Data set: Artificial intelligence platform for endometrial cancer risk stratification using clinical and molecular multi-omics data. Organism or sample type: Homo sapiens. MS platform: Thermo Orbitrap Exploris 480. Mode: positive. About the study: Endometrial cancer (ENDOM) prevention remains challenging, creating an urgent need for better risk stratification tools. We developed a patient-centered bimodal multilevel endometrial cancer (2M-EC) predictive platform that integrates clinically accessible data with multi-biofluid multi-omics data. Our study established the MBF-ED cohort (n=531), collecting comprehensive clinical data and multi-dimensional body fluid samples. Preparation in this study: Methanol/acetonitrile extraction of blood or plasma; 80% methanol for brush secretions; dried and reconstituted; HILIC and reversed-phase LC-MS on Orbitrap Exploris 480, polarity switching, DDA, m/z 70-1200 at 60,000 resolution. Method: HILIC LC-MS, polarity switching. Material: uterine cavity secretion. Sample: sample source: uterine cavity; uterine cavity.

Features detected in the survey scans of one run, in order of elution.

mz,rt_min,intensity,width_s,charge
622.496,6.72,8.4e5,3,-
284.009,6.72,8.0e5,8,-
817.384,6.72,7.9e5,3,-
723.401,6.72,7.7e5,4,-
798.482,6.73,2.2e6,3,-
769.461,6.73,2.1e6,4,-
740.441,6.73,2.1e6,4,-
269.014,6.73,2.1e6,11,-
634.478,6.73,2.0e6,3,-
500.007,6.73,1.7e6,5,-
135.003,6.73,1.7e6,11,-
822.444,6.73,1.6e6,4,2
687.460,6.73,1.6e6,7,-
781.444,6.73,1.6e6,5,-
810.463,6.73,1.5e6,4,-
839.482,6.73,1.4e6,4,-
552.474,6.73,1.4e6,3,-
863.444,6.73,1.4e6,5,-
658.438,6.73,1.4e6,3,-
612.984,6.73,1.3e6,15,-
716.480,6.73,1.3e6,3,-
187.005,6.73,1.2e6,7,-
916.427,6.73,1.1e6,4,-
875.933,6.73,1.1e6,5,-
945.448,6.73,1.1e6,4,-
576.435,6.73,1.0e6,5,-
617.437,6.73,9.6e5,5,-
899.386,6.73,8.4e5,3,-
1027.450,6.73,8.4e5,3,-
776.383,6.73,8.4e5,6,-
202.969,6.74,4.1e6,17,-
567.989,6.74,4.0e6,13,-
530.981,6.74,2.7e6,13,-
728.461,6.74,1.9e6,4,-
906.973,6.74,1.6e6,16,-
681.018,6.74,1.6e6,13,-
636.946,6.74,1.2e6,19,-
458.970,6.74,1.2e6,17,-
364.046,6.74,1.1e6,9,-
675.478,6.74,1.1e6,3,-
